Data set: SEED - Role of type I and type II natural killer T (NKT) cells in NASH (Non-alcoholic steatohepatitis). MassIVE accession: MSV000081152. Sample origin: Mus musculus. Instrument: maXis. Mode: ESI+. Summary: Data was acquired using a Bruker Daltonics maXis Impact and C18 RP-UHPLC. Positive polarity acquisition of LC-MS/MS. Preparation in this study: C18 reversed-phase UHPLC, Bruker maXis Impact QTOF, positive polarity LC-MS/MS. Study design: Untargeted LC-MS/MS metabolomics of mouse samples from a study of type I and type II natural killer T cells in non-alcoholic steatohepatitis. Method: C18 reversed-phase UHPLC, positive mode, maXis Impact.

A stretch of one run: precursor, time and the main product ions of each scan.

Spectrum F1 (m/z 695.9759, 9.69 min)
x=87.0448 y=100
x=203.1308 y=30
x=675.4519 y=23
x=693.4721 y=21

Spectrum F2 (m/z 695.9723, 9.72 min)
x=87.0447 y=100
x=158.9628 y=53
x=693.4626 y=52

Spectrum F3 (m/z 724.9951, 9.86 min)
x=81.0319 y=20
x=87.0449 y=100
x=203.1247 y=43
x=704.4693 y=16

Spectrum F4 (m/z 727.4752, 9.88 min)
x=87.0435 y=14
x=88.0487 y=3
x=117.0918 y=3
x=200.1236 y=3
x=203.1267 y=5
x=417.2530 y=2
x=704.4711 y=5
x=725.4936 y=3
x=725.8358 y=2
x=727.4737 y=100

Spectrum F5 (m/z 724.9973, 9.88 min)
x=87.0445 y=100
x=88.0486 y=16
x=704.9764 y=13

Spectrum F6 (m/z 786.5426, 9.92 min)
x=117.0894 y=8
x=244.1662 y=4
x=331.2077 y=4
x=371.2391 y=4
x=389.2478 y=4
x=505.3255 y=7
x=621.4119 y=8
x=786.5402 y=100

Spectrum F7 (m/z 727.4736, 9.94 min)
x=87.0440 y=11
x=704.9744 y=9
x=725.4964 y=5
x=727.4738 y=100

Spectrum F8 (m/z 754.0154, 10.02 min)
x=87.0456 y=100
x=203.1274 y=24
x=229.1425 y=14
x=261.1705 y=17
x=733.4893 y=24
x=751.8395 y=19

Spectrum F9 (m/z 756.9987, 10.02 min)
x=87.0449 y=17
x=200.1237 y=4
x=203.1290 y=4
x=417.2401 y=5
x=733.4926 y=4
x=734.0060 y=3
x=734.5022 y=4
x=756.9974 y=100

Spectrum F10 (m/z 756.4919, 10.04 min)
x=87.0443 y=20
x=117.0916 y=4
x=145.0852 y=4
x=200.1217 y=4
x=203.1268 y=3
x=229.1412 y=3
x=399.2387 y=3
x=515.3262 y=3
x=591.3804 y=3
x=733.4965 y=3
x=754.5235 y=3
x=756.4930 y=100

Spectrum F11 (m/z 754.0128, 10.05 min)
x=87.0451 y=100
x=117.0890 y=21
x=145.0864 y=26
x=733.4996 y=16
x=751.4827 y=14

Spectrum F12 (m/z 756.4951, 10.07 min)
x=87.0445 y=18
x=200.1211 y=4
x=734.4966 y=4
x=756.4938 y=100

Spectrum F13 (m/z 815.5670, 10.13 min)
x=117.0908 y=7
x=157.1055 y=4
x=175.1332 y=3
x=186.1216 y=4
x=233.1750 y=4
x=389.2498 y=5
x=447.2887 y=6
x=505.3422 y=4
x=563.3736 y=4
x=621.4319 y=5
x=679.4599 y=4
x=737.4957 y=3
x=796.5583 y=3
x=815.5612 y=100

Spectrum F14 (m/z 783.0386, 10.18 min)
x=87.0448 y=100
x=145.0846 y=21
x=200.1241 y=14
x=203.1264 y=25
x=261.1710 y=24
x=341.1975 y=17
x=371.2352 y=14
x=779.5167 y=15

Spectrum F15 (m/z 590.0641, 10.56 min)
x=157.1028 y=6
x=184.8830 y=8
x=447.2873 y=5
x=587.4048 y=6
x=587.5457 y=26
x=588.3953 y=18
x=588.5517 y=17
x=590.0673 y=100

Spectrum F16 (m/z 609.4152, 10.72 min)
x=158.9616 y=6
x=371.2421 y=5
x=409.2639 y=10
x=438.2821 y=4
x=447.2911 y=8
x=563.3790 y=5
x=609.4150 y=100

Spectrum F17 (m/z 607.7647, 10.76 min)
x=117.0894 y=70
x=158.9647 y=50
x=389.2462 y=64
x=447.2914 y=100
x=505.3393 y=70
x=563.3772 y=53
x=604.4037 y=49
x=605.4146 y=87

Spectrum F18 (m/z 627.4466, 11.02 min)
x=117.0905 y=87
x=158.9634 y=78
x=175.1314 y=53
x=216.9201 y=38
x=226.9509 y=100
x=233.1753 y=24
x=351.2267 y=25
x=371.2424 y=26
x=380.7572 y=21
x=389.2543 y=44
x=409.2658 y=47
x=409.7720 y=26
x=438.2892 y=37
x=447.2916 y=65
x=448.2965 y=32
x=467.3046 y=57
x=467.8107 y=42
x=496.3353 y=31
x=505.3323 y=90
x=563.3799 y=40
x=621.4113 y=46
x=622.4241 y=25

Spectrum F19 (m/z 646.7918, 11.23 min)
x=99.0788 y=35
x=117.0903 y=45
x=158.9634 y=52
x=216.9167 y=28
x=226.9494 y=68
x=243.9388 y=39
x=313.1975 y=36
x=380.2447 y=34
x=389.2512 y=100
x=409.2686 y=64
x=438.2881 y=33
x=438.7910 y=36
x=447.2935 y=62
x=467.3107 y=31
x=468.3177 y=29
x=496.3274 y=31
x=496.8358 y=46
x=505.3339 y=81
x=563.3815 y=38
x=621.4211 y=62
x=643.4416 y=49

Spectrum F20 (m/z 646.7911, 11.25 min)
x=90.9779 y=45
x=117.0938 y=56
x=175.1331 y=58
x=226.9485 y=41
x=342.2221 y=36
x=380.2479 y=51
x=387.2412 y=29
x=389.2491 y=100
x=409.2687 y=60
x=438.2874 y=77
x=447.2910 y=48
x=467.3070 y=46
x=467.8147 y=42
x=496.3304 y=32
x=496.8316 y=50
x=505.3437 y=47
x=506.3370 y=28
x=525.3555 y=28
x=563.3799 y=96
x=583.3867 y=27
x=621.4240 y=63
x=622.4264 y=28

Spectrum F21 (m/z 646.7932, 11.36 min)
x=99.0814 y=32
x=117.0902 y=39
x=157.1030 y=47
x=175.1341 y=37
x=186.1237 y=35
x=226.9505 y=55
x=313.2000 y=36
x=331.2033 y=33
x=351.2241 y=38
x=380.2491 y=68
x=389.2494 y=77
x=409.2715 y=64
x=409.7700 y=32
x=438.2881 y=52
x=438.7941 y=32
x=447.2910 y=100
x=467.3091 y=58
x=496.3301 y=55
x=505.3318 y=91
x=563.3806 y=68
x=621.4156 y=77
x=622.4224 y=51

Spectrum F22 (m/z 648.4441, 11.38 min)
x=90.9777 y=2
x=117.0918 y=3
x=158.9660 y=2
x=175.1330 y=3
x=186.1235 y=3
x=226.9523 y=4
x=351.2252 y=3
x=371.2404 y=3
x=380.2457 y=2
x=380.7507 y=2
x=389.2489 y=5
x=409.2646 y=3
x=438.2873 y=5
x=447.2944 y=4
x=467.3115 y=4
x=467.8127 y=3
x=496.3267 y=2
x=505.3337 y=3
x=563.3759 y=4
x=621.4233 y=4
x=646.4280 y=4
x=648.4437 y=100

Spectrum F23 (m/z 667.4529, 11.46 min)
x=87.0457 y=6
x=90.9770 y=7
x=117.0904 y=4
x=158.9645 y=20
x=186.1227 y=5
x=226.9503 y=51
x=294.9428 y=4
x=313.1984 y=5
x=447.2958 y=4
x=467.3042 y=5
x=496.3333 y=4
x=505.3399 y=6
x=648.1120 y=8
x=648.4557 y=9
x=664.4276 y=4
x=665.4524 y=4
x=667.4546 y=100

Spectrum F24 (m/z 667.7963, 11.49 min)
x=87.0462 y=6
x=90.9789 y=8
x=117.0926 y=4
x=158.9642 y=20
x=175.1328 y=5
x=226.9504 y=39
x=230.9907 y=3
x=294.9382 y=3
x=352.8396 y=3
x=389.2471 y=3
x=409.2683 y=4
x=438.2892 y=3
x=447.2980 y=4
x=448.2951 y=3
x=496.3289 y=3
x=505.3383 y=4
x=525.8442 y=3
x=621.4149 y=3
x=622.4257 y=3
x=648.1034 y=3
x=648.4546 y=6
x=667.7916 y=100

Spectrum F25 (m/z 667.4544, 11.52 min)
x=87.0450 y=4
x=90.9771 y=6
x=99.0831 y=2
x=117.0907 y=4
x=158.9616 y=11
x=186.1227 y=3
x=197.1174 y=2
x=226.9499 y=21
x=380.2454 y=4
x=389.2475 y=4
x=409.2636 y=6
x=409.7646 y=2
x=438.2959 y=6
x=439.2921 y=2
x=447.2940 y=7
x=467.3066 y=5
x=505.3374 y=5
x=545.3657 y=3
x=621.4160 y=4
x=648.1054 y=3
x=648.4446 y=3
x=667.4539 y=100

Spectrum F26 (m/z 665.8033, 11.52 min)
x=87.0458 y=23
x=90.9766 y=15
x=117.0914 y=11
x=158.9629 y=75
x=175.1298 y=18
x=186.1232 y=21
x=226.9508 y=100
x=243.9415 y=10
x=313.1959 y=12
x=351.2230 y=21
x=380.2512 y=18
x=380.7469 y=11
x=390.2579 y=15
x=409.2667 y=13
x=409.7708 y=15
x=438.2900 y=16
x=447.2860 y=20
x=467.3056 y=13
x=496.3337 y=11
x=505.3327 y=20
x=621.4147 y=20
x=663.4299 y=17

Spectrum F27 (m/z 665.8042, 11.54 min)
x=87.0462 y=17
x=90.9767 y=19
x=117.0921 y=15
x=157.1055 y=14
x=158.9632 y=50
x=175.1324 y=11
x=186.1240 y=12
x=226.9504 y=100
x=362.9259 y=10
x=380.2457 y=12
x=389.2516 y=14
x=409.2708 y=16
x=438.2909 y=26
x=447.2892 y=24
x=467.3076 y=16
x=467.8110 y=16
x=505.3323 y=15
x=525.3459 y=10
x=554.3678 y=9
x=563.3775 y=21
x=621.4122 y=16
x=663.4562 y=17

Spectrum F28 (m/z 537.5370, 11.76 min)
x=129.9882 y=4
x=158.9635 y=4
x=162.9987 y=4
x=281.2954 y=19
x=282.2798 y=100
x=283.2822 y=23
x=299.3069 y=21
x=300.3085 y=7
x=537.5347 y=3

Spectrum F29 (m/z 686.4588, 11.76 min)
x=87.0451 y=7
x=90.9753 y=8
x=117.0928 y=5
x=158.9647 y=4
x=226.9517 y=15
x=243.9412 y=7
x=667.4584 y=23
x=667.7965 y=18
x=668.1235 y=10
x=668.4647 y=7
x=671.1116 y=5
x=683.4427 y=6
x=686.4522 y=100

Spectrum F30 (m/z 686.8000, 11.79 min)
x=87.0427 y=7
x=90.9792 y=5
x=158.9624 y=4
x=215.1433 y=4
x=226.9525 y=10
x=265.9683 y=4
x=389.2545 y=5
x=409.7712 y=4
x=438.2854 y=4
x=447.2881 y=5
x=496.3296 y=4
x=505.3304 y=7
x=525.3511 y=4
x=563.3841 y=4
x=621.4126 y=3
x=667.4532 y=14
x=667.7960 y=16
x=668.1185 y=11
x=668.4601 y=4
x=679.4573 y=6
x=684.4691 y=4
x=686.8014 y=100

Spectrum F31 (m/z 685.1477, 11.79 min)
x=87.0447 y=39
x=115.0777 y=29
x=158.9638 y=53
x=162.9964 y=21
x=175.1333 y=33
x=226.9533 y=100
x=233.1695 y=23
x=261.1699 y=24
x=389.2501 y=35
x=409.7719 y=29
x=438.2911 y=35
x=447.2979 y=26
x=505.3376 y=28
x=563.3790 y=23
x=667.4579 y=30
x=667.7898 y=21
x=683.3969 y=21
x=683.4463 y=22

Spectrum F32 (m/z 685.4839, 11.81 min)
x=87.0459 y=56
x=90.9780 y=39
x=115.0757 y=42
x=117.0914 y=50
x=158.9629 y=81
x=226.9502 y=72
x=233.1766 y=48
x=371.2387 y=42
x=389.2520 y=45
x=409.2667 y=38
x=409.7708 y=42
x=438.2877 y=100
x=447.2916 y=44
x=467.3156 y=43
x=467.8095 y=44
x=496.8319 y=36
x=505.3330 y=54
x=525.3547 y=47
x=564.3765 y=36
x=583.3954 y=38
x=667.4573 y=89
x=667.7905 y=99

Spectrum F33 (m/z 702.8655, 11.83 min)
x=90.9779 y=10
x=158.9637 y=27
x=162.9982 y=6
x=226.9499 y=100
x=227.9552 y=5
x=294.9400 y=10
x=362.9232 y=7
x=430.9149 y=4
x=699.4489 y=7
x=699.9661 y=4
x=700.7941 y=5

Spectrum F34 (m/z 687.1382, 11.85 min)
x=87.0451 y=3
x=158.9612 y=3
x=186.1232 y=2
x=226.9521 y=4
x=351.2251 y=2
x=389.2509 y=5
x=409.2672 y=3
x=409.7682 y=4
x=438.2891 y=4
x=447.2890 y=5
x=467.3102 y=5
x=496.3308 y=4
x=505.3276 y=3
x=554.3693 y=2
x=563.3776 y=4
x=621.4155 y=4
x=667.4496 y=3
x=667.7852 y=4
x=668.1271 y=3
x=679.4626 y=4
x=685.4340 y=4
x=687.1380 y=100

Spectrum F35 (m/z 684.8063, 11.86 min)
x=87.0454 y=39
x=117.0915 y=37
x=158.9618 y=52
x=186.1260 y=31
x=226.9509 y=100
x=351.2219 y=34
x=380.2493 y=63
x=389.2520 y=44
x=409.2662 y=33
x=409.7663 y=28
x=438.2922 y=40
x=447.2939 y=55
x=467.3074 y=47
x=467.8069 y=28
x=496.8379 y=29
x=505.3307 y=60
x=525.8533 y=27
x=563.3735 y=61
x=583.4063 y=32
x=621.4218 y=43
x=679.4661 y=30
x=680.4807 y=33

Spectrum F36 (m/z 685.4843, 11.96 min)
x=117.0916 y=63
x=175.1339 y=60
x=186.1252 y=53
x=215.1435 y=47
x=226.9510 y=80
x=233.1747 y=36
x=351.2239 y=37
x=371.2385 y=40
x=389.2501 y=87
x=409.2637 y=78
x=409.7695 y=43
x=438.2872 y=66
x=447.2919 y=90
x=467.3047 y=85
x=467.8164 y=40
x=496.3240 y=69
x=505.3336 y=94
x=525.3515 y=39
x=554.3727 y=36
x=563.3773 y=67
x=621.4162 y=81
x=679.4563 y=100
